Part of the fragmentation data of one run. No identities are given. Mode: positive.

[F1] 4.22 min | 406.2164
{218.1885, 7},{233.0734, 4},{246.1817, 15},{403.7083, 6},{404.2177, 4},{406.2170, 100}.

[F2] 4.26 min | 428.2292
{133.0835, 3},{189.0442, 3},{251.0745, 2},{425.2248, 3},{425.7213, 3},{428.2296, 100}.

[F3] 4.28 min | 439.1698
{233.0751, 41},{276.1932, 5},{403.1904, 9},{422.2517, 5},{437.2731, 5},{439.1686, 100}.

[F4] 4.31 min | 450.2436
{133.0835, 2},{178.1149, 2},{233.0748, 1},{304.1873, 2},{447.2354, 5},{447.7332, 4},{450.2428, 100}.

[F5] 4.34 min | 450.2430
{133.0824, 5},{434.2557, 4},{436.2762, 4},{450.2432, 100}.

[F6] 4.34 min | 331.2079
{227.1149, 2},{243.1620, 2},{255.1090, 8},{329.1927, 12},{331.2084, 100}.

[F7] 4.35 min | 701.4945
{226.9611, 4},{644.0094, 14},{645.0035, 4},{701.4966, 100}.

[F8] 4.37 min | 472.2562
{89.0589, 2},{133.0878, 2},{139.0527, 1},{144.0790, 1},{177.1115, 2},{221.1385, 1},{290.2068, 2},{419.5170, 1},{447.2365, 1},{469.2484, 4},{469.7476, 7},{470.2537, 1},{470.7548, 1},{472.2559, 100}.

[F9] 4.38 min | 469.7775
{290.2108, 84},{450.2677, 100}.

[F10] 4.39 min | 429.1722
{140.0679, 3},{155.0690, 16},{213.0715, 34},{214.0740, 7},{216.1246, 4},{217.1050, 15},{218.1127, 3},{239.0885, 14},{240.0921, 4},{262.1744, 4},{429.1710, 100}.

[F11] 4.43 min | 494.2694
{133.0822, 2},{190.1222, 1},{233.0653, 3},{332.2246, 3},{453.1798, 1},{456.1857, 1},{491.1594, 27},{491.2620, 3},{492.1617, 8},{492.2946, 3},{494.2690, 100}.

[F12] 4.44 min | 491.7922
{385.0519, 2},{453.1850, 10},{455.1907, 3},{489.1622, 100},{490.1656, 22}.

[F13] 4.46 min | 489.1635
{89.0581, 1},{111.0388, 2},{115.0374, 2},{355.0431, 2},{453.1910, 12},{454.1788, 2},{455.1932, 2},{487.2313, 2},{489.1624, 100}.

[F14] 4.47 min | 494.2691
{71.0479, 5},{73.0250, 5},{89.0595, 5},{133.0859, 8},{332.2214, 28},{455.1927, 6},{491.1611, 100},{492.1576, 35},{492.2925, 15},{494.2678, 8}.

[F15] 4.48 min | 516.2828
{513.2748, 2},{516.2822, 100}.

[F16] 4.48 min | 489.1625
{351.1127, 4},{453.1868, 7},{486.2459, 5},{487.2366, 6},{489.1637, 100}.

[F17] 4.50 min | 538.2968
{89.0587, 2},{133.0843, 1},{535.2895, 3},{535.7921, 1},{536.2919, 1},{538.2960, 100}.

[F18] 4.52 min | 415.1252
{147.0854, 3},{228.0319, 11},{246.0446, 3},{264.0538, 6},{379.1503, 8},{415.1244, 100}.

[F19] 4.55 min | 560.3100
{199.0197, 1},{217.0329, 1},{360.2122, 1},{387.2146, 5},{388.2253, 1},{557.2990, 2},{557.3411, 1},{560.3088, 100}.

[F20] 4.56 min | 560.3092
{89.0592, 1},{199.0215, 3},{387.2139, 8},{557.3094, 2},{558.3240, 2},{560.3092, 100}.

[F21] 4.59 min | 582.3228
{89.0586, 2},{133.0829, 1},{144.0761, 1},{176.0731, 2},{352.1046, 3},{579.3199, 2},{582.3210, 100}.

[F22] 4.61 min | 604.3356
{89.0591, 1},{133.0829, 1},{177.1098, 1},{221.1377, 1},{601.3149, 2},{601.8188, 1},{602.2678, 1},{604.3349, 100}.

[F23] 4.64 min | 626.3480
{133.0842, 2},{164.9606, 1},{177.1126, 1},{291.9348, 1},{351.9620, 2},{393.9763, 2},{394.9686, 2},{414.9746, 1},{416.9779, 1},{457.9931, 1},{477.0005, 2},{478.9950, 3},{540.0077, 3},{541.0117, 6},{559.0256, 2},{622.0327, 4},{623.0311, 59},{623.8553, 1},{624.0358, 18},{626.3482, 100}.

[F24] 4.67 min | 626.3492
{89.0592, 4},{133.0831, 4},{155.0957, 2},{177.1090, 3},{288.9282, 2},{393.9670, 2},{456.9925, 3},{476.9991, 5},{477.9872, 3},{478.9903, 3},{479.0255, 2},{540.0034, 4},{541.0024, 9},{542.0125, 2},{559.0293, 6},{622.0311, 5},{623.0312, 100},{624.0345, 31},{626.3482, 33}.

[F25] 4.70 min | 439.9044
{177.1102, 4},{246.2203, 4},{274.2156, 79},{275.2161, 17},{292.2266, 11},{420.2710, 4},{438.2823, 100}.

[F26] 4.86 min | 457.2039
{80.9497, 3},{136.9168, 3},{454.2737, 3},{457.2024, 100}.

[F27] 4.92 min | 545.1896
{89.0582, 9},{103.0385, 5},{509.2136, 14},{542.6267, 8},{542.9545, 9},{545.1883, 100}.

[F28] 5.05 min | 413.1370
{142.9368, 100},{144.9358, 4},{145.1011, 5},{147.1142, 3},{157.0990, 3},{159.1133, 3},{160.9449, 4},{189.1203, 4},{197.1311, 9},{213.1676, 4},{253.1918, 10}.

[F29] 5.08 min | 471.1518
{80.9503, 3},{123.1149, 3},{142.9421, 3},{164.9194, 8},{195.0981, 4},{258.1700, 4},{435.1785, 7},{436.1724, 3},{453.2522, 3},{471.1514, 100}.

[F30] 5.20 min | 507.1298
{201.0661, 2},{299.1496, 2},{307.0803, 3},{471.1526, 9},{473.1543, 4},{505.2076, 3},{507.1281, 100}.

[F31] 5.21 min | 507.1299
{140.0668, 4},{471.1574, 6},{472.1727, 5},{473.1492, 7},{474.1531, 5},{507.1284, 100}.

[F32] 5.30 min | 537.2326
{199.0178, 5},{359.2560, 100},{360.2577, 24},{361.2362, 5},{377.2733, 6},{535.2903, 10}.

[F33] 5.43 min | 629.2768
{381.3125, 15},{385.1541, 10},{399.3264, 4},{411.1630, 8},{413.1817, 11},{439.1935, 7},{629.2795, 100}.

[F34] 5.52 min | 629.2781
{217.1033, 3},{381.3180, 2},{382.3221, 3},{413.1783, 19},{414.1815, 6},{439.1978, 9},{629.2778, 100}.

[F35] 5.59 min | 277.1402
{84.9590, 13},{171.0366, 6},{173.0505, 8},{183.0406, 4},{194.9328, 5},{201.0459, 100},{202.0482, 8},{212.8672, 5},{219.0550, 35},{277.1391, 17}.

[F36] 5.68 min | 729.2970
{341.1224, 4},{367.1328, 5},{385.1475, 5},{411.1684, 5},{513.1954, 7},{539.2167, 6},{557.2102, 7},{558.2208, 4},{583.2361, 5},{729.2958, 100}.

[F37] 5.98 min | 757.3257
{140.0657, 3},{155.0713, 4},{369.1446, 3},{395.1669, 5},{413.1805, 5},{439.1889, 5},{541.2173, 4},{585.2538, 7},{611.2568, 4},{757.3265, 100}.

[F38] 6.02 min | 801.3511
{411.1608, 4},{585.2538, 12},{801.3535, 100}.

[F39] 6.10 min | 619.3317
{111.0405, 3},{129.0543, 7},{147.0664, 3},{183.1013, 4},{201.1113, 10},{245.9353, 4},{268.9777, 3},{269.9377, 3},{287.9480, 4},{288.9270, 3},{289.9430, 6},{290.9256, 3},{291.9338, 4},{311.9489, 5},{331.9528, 10},{351.9586, 11},{353.9604, 6},{371.9701, 4},{373.9629, 3},{374.0265, 3},{391.9763, 5},{393.9700, 26},{395.9682, 3},{396.9427, 3},{413.9828, 11},{415.9715, 11},{416.9637, 5},{455.9888, 16},{457.9884, 6},{475.9925, 24},{477.9900, 45},{478.9882, 3},{495.9965, 4},{540.0051, 100},{541.0106, 10},{558.0168, 29}.

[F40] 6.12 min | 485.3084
{483.2940, 11},{485.3089, 100}.

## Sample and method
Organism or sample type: Homo sapiens
MS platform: maXis
Preparation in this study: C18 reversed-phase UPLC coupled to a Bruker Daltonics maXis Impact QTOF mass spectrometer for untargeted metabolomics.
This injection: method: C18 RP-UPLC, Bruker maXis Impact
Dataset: ONR Fecal match - ONR Plasma match
Repository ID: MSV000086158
